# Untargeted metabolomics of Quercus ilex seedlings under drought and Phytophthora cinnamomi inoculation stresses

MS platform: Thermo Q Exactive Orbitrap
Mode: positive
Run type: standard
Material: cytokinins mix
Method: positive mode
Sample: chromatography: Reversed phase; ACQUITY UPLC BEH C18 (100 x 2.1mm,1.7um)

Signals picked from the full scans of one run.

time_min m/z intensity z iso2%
0.40 136.0347 2.5e6 - -
0.40 192.9850 2.4e6 - -
0.40 123.0136 2.4e6 - -
0.40 177.0067 2.3e6 - -
0.40 205.0116 2.2e6 - -
0.40 151.0449 2.2e6 - -
0.40 106.9630 1.9e6 - -
0.40 168.9570 1.8e6 - -
0.40 181.0017 1.8e6 - -
0.40 184.9691 1.6e6 - -
0.43 158.9639 7.4e6 - -
0.43 164.9293 4.5e6 - -
0.44 142.9479 7.0e6 - -
0.44 120.9659 3.7e6 - -
0.44 140.0680 3.4e6 - -
0.44 115.0364 1.9e6 - -
0.47 227.9379 4.4e6 - -
0.47 241.9536 2.2e6 - -
0.47 245.9485 1.5e6 - -
0.48 152.0470 1.6e6 - -
0.50 98.9840 3.5e7 - -
0.50 102.1276 2.3e7 - -
0.50 194.1174 7.4e6 - -
0.50 178.1223 1.9e6 - -
0.52 164.9842 1.5e7 1 -
0.52 118.9788 1.0e7 1 -
0.52 196.0027 9.2e6 - -
0.52 173.9845 8.5e6 - -
0.52 136.9894 6.3e6 - -
0.52 127.9791 4.8e6 - -
0.52 134.9962 2.9e6 - -
0.52 145.9897 2.5e6 - -
0.52 149.0119 2.1e6 - -
0.52 175.9849 2.1e6 - -
0.52 151.0049 1.9e6 - -
0.54 177.9920 7.5e6 1 -
0.54 186.9923 2.1e6 - -
0.59 98.9840 3.2e7 - -
0.65 102.1275 3.5e6 1 -
0.67 134.9962 1.9e6 - -
0.69 229.9270 3.8e6 - -
0.70 98.9841 3.1e7 - -
0.77 182.9847 1.7e6 - -
0.84 182.0287 1.8e6 - -
1.18 134.9962 2.0e6 - -
1.20 236.1138 1.7e6 1 -
1.27 127.0388 3.1e6 - -
1.29 216.9192 1.6e6 - -
1.30 144.9973 1.9e6 - -
1.46 172.9921 1.9e6 - -
1.53 134.9962 1.8e6 - -
1.57 134.9962 1.9e6 - -
1.68 134.9962 2.2e6 - -
1.68 120.9806 1.8e6 - -
2.02 134.9962 2.0e6 - -
2.94 111.0231 1.5e6 - -
2.97 136.0214 1.8e6 - -
3.03 118.9789 9.3e6 - -
3.03 149.0120 3.2e6 - -
3.08 118.0860 5.7e6 - -
3.08 230.9348 1.8e6 - -
3.09 181.9869 8.7e6 1 -
3.11 220.1190 1.1e9 1 -
3.11 221.1162 2.1e7 1 -
3.11 136.0615 1.8e7 1 -
3.11 242.1008 4.9e6 1 -
3.11 202.1084 4.5e6 1 -
3.11 148.0614 2.6e6 - -
3.13 122.9737 2.6e6 - -
3.20 98.9840 2.2e7 - -
3.21 368.1559 1.5e6 1 -
3.35 220.1190 6.9e6 1 -
3.62 215.9478 2.6e6 - -
3.64 116.9857 1.3e7 - -
3.76 116.9857 1.4e7 - -
3.83 116.9857 1.4e7 - -
3.83 173.0286 1.0e7 - -
3.83 125.0387 5.3e6 - -
3.95 116.9857 1.6e7 - -
4.00 81.0334 7.7e6 1 -
4.01 216.0877 8.0e8 1 -
4.01 217.0849 1.4e7 1 -
4.01 148.0615 6.8e6 1 -
4.11 98.9840 1.9e7 - -
4.11 116.9857 1.7e7 - -
4.16 352.1612 4.3e8 1 2
4.16 220.1185 2.9e6 - -
4.16 374.1427 2.8e6 - -
4.18 248.1138 2.7e6 - -
4.20 116.9857 1.7e7 - -
4.23 98.9840 1.8e7 - -
4.31 116.9857 1.8e7 - -
4.38 116.9857 1.8e7 - -
4.38 352.1611 2.4e6 - -
4.38 344.2274 1.8e6 1 -
4.49 98.9840 1.8e7 - -
4.51 98.9841 1.7e7 - -
4.53 116.9857 2.0e7 1 -
4.59 116.9857 2.1e7 - -
4.61 136.9894 8.8e6 1 -
4.61 153.0335 1.7e6 - -
4.62 98.9840 1.8e7 - -
4.68 388.2535 2.4e6 1 -
4.77 116.9857 2.2e7 - -
4.78 98.9840 1.8e7 - -
4.82 98.9840 1.7e7 - -
4.88 116.9857 2.3e7 1 1
4.93 432.2797 1.8e6 - -
5.01 84.9595 4.6e6 - -
5.03 194.1146 3.0e6 1 -
5.03 172.1329 2.4e6 1 -
5.11 116.9857 2.5e7 - -
5.28 168.0076 1.6e6 - -
5.38 116.9857 2.8e7 - -
5.44 98.9841 1.4e7 - -
5.49 162.9912 2.1e6 - -
5.62 116.9857 3.1e7 - -
5.62 84.9595 5.5e6 - -
5.70 338.1467 4.1e6 1 -
5.71 196.0028 2.1e7 1 -
5.75 162.9912 2.1e6 - -
5.77 116.9857 3.2e7 - -
5.85 116.9857 3.1e7 - -
5.85 185.1145 1.0e7 1 -
5.85 84.9595 5.7e6 - -
5.86 163.1326 4.7e6 - -
5.91 116.9857 3.2e7 - -
5.91 162.9913 2.1e6 - -
6.00 116.9857 3.4e7 - -
6.00 84.9595 6.1e6 - -
6.08 162.9913 2.1e6 - -
6.13 116.9857 3.5e7 - -
6.13 224.1253 2.9e6 - -
6.13 202.1434 1.9e6 - -
6.18 116.9857 3.6e7 - -
6.18 162.9913 2.1e6 - -
6.21 84.9595 6.7e6 - -
6.22 116.9857 3.7e7 - -
6.32 84.9595 6.7e6 - -
6.36 116.9857 3.8e7 - -
6.41 102.9700 1.8e6 - -
6.45 116.9857 4.0e7 - -
6.45 240.1567 1.2e7 1 -
6.45 84.9595 6.9e6 - -
6.45 172.1329 3.7e6 - -
6.45 186.1485 2.4e6 - -
6.55 102.9700 1.8e6 - -
6.59 116.9857 4.2e7 - -
6.72 117.0908 2.0e6 - -
6.80 116.9857 4.2e7 - -
6.80 236.1673 3.8e6 - -
6.85 84.9595 8.1e6 - -
6.87 116.9857 4.6e7 - -
6.96 134.9963 9.2e6 - -
6.96 84.9595 7.2e6 - -
6.96 102.9700 1.6e6 - -
7.00 84.9595 7.5e6 - -
7.03 205.0029 1.7e6 - -
7.07 116.9857 4.8e7 - -
7.16 134.9963 9.3e6 - -
7.18 84.9595 8.3e6 - -
7.28 116.9857 5.2e7 - -
7.28 134.9963 9.2e6 - -
7.28 84.9595 8.7e6 - -
7.28 241.1406 2.6e6 1 -
7.28 139.0543 1.8e6 - -
7.28 209.1145 1.8e6 - -
7.35 134.9962 8.9e6 - -
7.39 225.1093 1.9e6 - -
7.41 116.9857 5.2e7 - -
7.42 84.9595 8.5e6 - -
7.42 213.1457 2.7e6 - -
7.54 245.0781 3.0e6 - -
7.61 134.9963 9.5e6 - -
7.62 84.9595 9.9e6 - -
7.65 125.9861 8.3e6 - -
7.69 158.1537 1.0e7 1 -
7.69 180.1355 3.1e6 - -
7.72 116.9857 5.7e7 - -
7.80 134.9962 9.7e6 - -
7.94 282.2036 2.7e6 1 -
7.94 250.1774 2.2e6 - -
7.94 228.1955 1.6e6 1 -
7.98 116.9857 5.9e7 - -
7.98 84.9595 9.8e6 1 -
8.05 239.1250 2.9e6 1 -
8.08 116.9857 6.4e7 - -
8.08 125.9861 9.4e6 - -
8.16 134.9963 1.1e7 - -
8.19 125.9861 8.9e6 - -
8.24 116.9857 6.2e7 - -
8.27 259.0938 2.0e6 1 -
8.29 116.9857 6.4e7 - -
8.29 134.9963 1.0e7 - -
8.31 84.9595 1.1e7 - -
8.35 134.9962 1.1e7 - -
8.36 255.1562 1.7e6 - -
8.40 84.9595 1.1e7 - -
8.42 116.9857 6.8e7 - -
8.44 249.1093 3.8e6 1 -
